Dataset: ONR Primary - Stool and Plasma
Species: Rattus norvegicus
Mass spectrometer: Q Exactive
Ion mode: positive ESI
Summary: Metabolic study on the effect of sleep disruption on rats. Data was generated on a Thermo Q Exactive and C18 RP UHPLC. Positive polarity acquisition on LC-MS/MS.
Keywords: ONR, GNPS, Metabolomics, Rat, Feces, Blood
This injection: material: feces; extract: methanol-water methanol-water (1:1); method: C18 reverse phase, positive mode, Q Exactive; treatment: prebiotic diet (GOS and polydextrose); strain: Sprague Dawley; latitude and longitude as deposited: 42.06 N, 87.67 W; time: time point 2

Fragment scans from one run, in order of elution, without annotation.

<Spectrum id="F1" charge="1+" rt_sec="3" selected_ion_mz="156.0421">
<mz_array>156.0421 132.9758 131.9744 130.0629 115.9643 113.9639 108.9586 90.9481 74.0972 72.9378</mz_array>
<intensity_array>100.0 6.3 42.2 12.7 6.5 68.5 4.8 18.1 13.4 50.2</intensity_array>
</Spectrum>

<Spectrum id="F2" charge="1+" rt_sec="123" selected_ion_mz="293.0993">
<mz_array>293.0989 211.1117 130.0859 127.1434 96.1086 86.0968 84.0815 70.0658</mz_array>
<intensity_array>100.0 7.0 8.3 6.5 7.2 12.6 15.6 11.2</intensity_array>
</Spectrum>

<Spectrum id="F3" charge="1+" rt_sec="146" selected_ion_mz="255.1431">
<mz_array>255.1424 219.1366 195.1105 129.9861 125.0962 121.0650 111.0805 84.0815 83.0224 80.0417</mz_array>
<intensity_array>100.0 7.0 20.3 7.1 5.8 6.1 15.0 11.5 7.8 7.0</intensity_array>
</Spectrum>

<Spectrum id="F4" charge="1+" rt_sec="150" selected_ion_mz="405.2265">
<mz_array>405.2258 397.6609 387.2141 353.7635 301.9124 284.2591 129.1027 86.0969 84.0813 70.0659</mz_array>
<intensity_array>100.0 4.6 7.0 4.3 4.5 3.8 4.2 5.9 10.3 11.5</intensity_array>
</Spectrum>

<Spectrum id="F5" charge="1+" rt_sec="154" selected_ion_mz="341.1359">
<mz_array>341.1340 323.1524 310.1303 241.1554 211.1180 169.1328 110.0710 100.0758 84.0810 70.0655</mz_array>
<intensity_array>100.0 2.3 2.8 2.2 2.8 3.1 3.4 3.1 3.5 3.4</intensity_array>
</Spectrum>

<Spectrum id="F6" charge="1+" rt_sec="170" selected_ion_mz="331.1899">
<mz_array>313.2151 295.2064 231.1379 147.0801 144.0809 107.0856 105.0702 95.0860 88.0761 86.0971</mz_array>
<intensity_array>100.0 67.0 71.9 72.7 73.3 63.8 63.9 56.1 67.0 63.5</intensity_array>
</Spectrum>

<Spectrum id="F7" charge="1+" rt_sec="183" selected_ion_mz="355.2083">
<mz_array>355.2092 337.1991 337.1617 273.1495 130.0865 116.0707 107.0860 86.0969 84.0813 70.0657</mz_array>
<intensity_array>100.0 8.6 7.4 6.5 3.6 3.4 4.0 4.8 7.8 5.9</intensity_array>
</Spectrum>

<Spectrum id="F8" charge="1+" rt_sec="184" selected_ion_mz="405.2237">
<mz_array>405.2285 387.2155 387.1722 224.0907 126.0928 121.0648 86.0971 84.0812 81.0704 74.0858</mz_array>
<intensity_array>100.0 7.6 5.5 7.1 3.2 5.5 5.1 2.9 3.2 2.9</intensity_array>
</Spectrum>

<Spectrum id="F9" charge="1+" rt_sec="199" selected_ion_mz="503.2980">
<mz_array>503.2980 471.0977 451.9124 205.7672 190.8999 169.7905 121.0646 95.0860 86.0969 70.0657</mz_array>
<intensity_array>100.0 4.8 4.9 4.9 4.9 4.4 7.3 5.2 10.6 8.6</intensity_array>
</Spectrum>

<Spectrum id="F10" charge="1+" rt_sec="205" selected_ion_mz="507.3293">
<mz_array>507.3309 502.8149 175.1105 166.0883 145.1009 137.0590 121.0650 86.0970 84.0813 78.0766</mz_array>
<intensity_array>100.0 4.3 5.0 4.7 4.8 5.2 11.9 5.3 5.8 4.3</intensity_array>
</Spectrum>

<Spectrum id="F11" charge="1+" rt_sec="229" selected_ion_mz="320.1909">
<mz_array>320.1911 301.1799 194.1175 133.1011 121.1013 119.0856 109.1015 107.0857 95.0860 93.0702</mz_array>
<intensity_array>100.0 26.4 27.0 20.1 27.2 21.6 27.5 26.3 23.2 20.5</intensity_array>
</Spectrum>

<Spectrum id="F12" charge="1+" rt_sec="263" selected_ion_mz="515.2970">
<mz_array>515.2938 497.2921 453.2933 180.1035 163.1119 137.0592 107.0859 93.0704 84.0814 81.0706</mz_array>
<intensity_array>100.0 21.2 10.0 7.1 7.3 9.0 8.7 9.4 15.4 11.2</intensity_array>
</Spectrum>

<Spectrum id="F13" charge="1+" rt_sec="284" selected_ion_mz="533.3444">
<mz_array>533.3416 515.3382 465.2509 462.3275 234.0110 159.1168 137.0592 107.0859 95.0857 91.0548</mz_array>
<intensity_array>100.0 9.5 12.1 5.7 6.4 5.9 6.0 5.0 7.0 6.0</intensity_array>
</Spectrum>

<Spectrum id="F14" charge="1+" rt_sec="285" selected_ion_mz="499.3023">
<mz_array>499.2972 427.2611 391.8213 133.1016 121.1013 109.1015 107.0858 105.0701 95.0852 81.0699</mz_array>
<intensity_array>100.0 7.7 7.3 9.3 8.7 7.3 6.8 10.4 6.4 6.5</intensity_array>
</Spectrum>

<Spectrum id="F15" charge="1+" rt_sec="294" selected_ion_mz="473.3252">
<mz_array>473.3253 293.1492 147.1171 135.1172 121.1014 119.0860 109.1014 95.0860 84.0816 81.0706</mz_array>
<intensity_array>100.0 12.5 16.3 12.3 13.7 11.8 14.2 16.0 11.6 14.1</intensity_array>
</Spectrum>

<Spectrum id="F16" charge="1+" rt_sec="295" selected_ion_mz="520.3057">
<mz_array>520.3055 495.7023 464.5025 173.1326 166.0860 160.0296 141.8265 121.1016 121.0289 107.0860</mz_array>
<intensity_array>100.0 4.7 5.2 4.5 5.7 4.3 4.7 6.1 4.6 6.6</intensity_array>
</Spectrum>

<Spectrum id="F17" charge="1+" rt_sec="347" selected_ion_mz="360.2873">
<mz_array>360.2881 249.1756 216.1830 136.1201 135.1167 110.1048 109.1014 96.0892 95.0860 81.0705</mz_array>
<intensity_array>100.0 53.3 45.9 51.0 50.8 46.0 63.6 50.1 65.8 66.2</intensity_array>
</Spectrum>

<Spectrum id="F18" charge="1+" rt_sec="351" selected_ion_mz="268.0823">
<mz_array>268.0822 259.8307 240.0513 235.1019 234.0927 221.0863 200.0202 184.9956 95.0859 69.0707</mz_array>
<intensity_array>100.0 5.4 8.0 12.6 5.5 11.0 11.0 5.6 4.5 6.8</intensity_array>
</Spectrum>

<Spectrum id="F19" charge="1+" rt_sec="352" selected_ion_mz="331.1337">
<mz_array>331.1341 313.1808 285.1848 284.2020 267.1732 203.1074 202.1231 107.0862 95.0858 81.0707</mz_array>
<intensity_array>100.0 9.0 9.5 10.8 9.8 9.1 16.2 6.7 7.7 8.9</intensity_array>
</Spectrum>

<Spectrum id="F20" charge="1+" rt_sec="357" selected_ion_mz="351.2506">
<mz_array>351.2492 334.3115 272.0958 107.0857 81.0703 72.0814 67.0862</mz_array>
<intensity_array>100.0 8.9 5.5 6.2 11.0 11.4 5.0</intensity_array>
</Spectrum>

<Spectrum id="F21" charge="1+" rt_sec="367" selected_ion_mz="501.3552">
<mz_array>501.3565 491.8747 121.1004 91.0554</mz_array>
<intensity_array>100.0 4.4 4.3 4.6</intensity_array>
</Spectrum>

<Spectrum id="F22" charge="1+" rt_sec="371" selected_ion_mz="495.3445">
<mz_array>495.3457 192.2394 184.0732 104.1076 97.1021</mz_array>
<intensity_array>100.0 3.2 11.1 4.5 3.2</intensity_array>
</Spectrum>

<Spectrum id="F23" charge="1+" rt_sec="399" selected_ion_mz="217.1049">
<mz_array>217.1043 121.1012 80.9486 69.9046 59.0766</mz_array>
<intensity_array>100.0 8.2 7.2 6.7 5.3</intensity_array>
</Spectrum>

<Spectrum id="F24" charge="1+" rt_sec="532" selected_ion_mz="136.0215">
<mz_array>136.0216 109.0762 95.0611 94.9001 91.0548 79.0545 55.9930 55.9353 50.9369</mz_array>
<intensity_array>100.0 10.2 4.4 3.4 4.5 4.4 3.2 4.0 2.8</intensity_array>
</Spectrum>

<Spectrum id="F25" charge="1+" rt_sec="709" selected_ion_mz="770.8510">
<mz_array>766.3261 531.1602 430.9117 362.9266 296.3713 226.9511 202.7809 158.9641 90.9772 84.0350</mz_array>
<intensity_array>6.4 5.9 6.9 24.5 5.8 100.0 5.4 65.4 49.5 5.8</intensity_array>
</Spectrum>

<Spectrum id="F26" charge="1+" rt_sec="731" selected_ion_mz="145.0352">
<mz_array>145.0352 140.0296 122.0194 121.9663 120.9811 102.9706 97.0080 84.9602 78.9976 62.9298</mz_array>
<intensity_array>4.4 1.6 100.0 16.1 2.6 3.8 7.5 14.7 1.5 2.8</intensity_array>
</Spectrum>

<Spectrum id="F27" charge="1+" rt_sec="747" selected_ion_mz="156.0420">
<mz_array>156.0420 131.9743 130.0631 115.9638 114.9646 113.9640 108.9584 90.9482 74.0971 72.9378</mz_array>
<intensity_array>77.8 59.7 8.8 8.9 8.0 100.0 7.4 28.2 12.1 72.6</intensity_array>
</Spectrum>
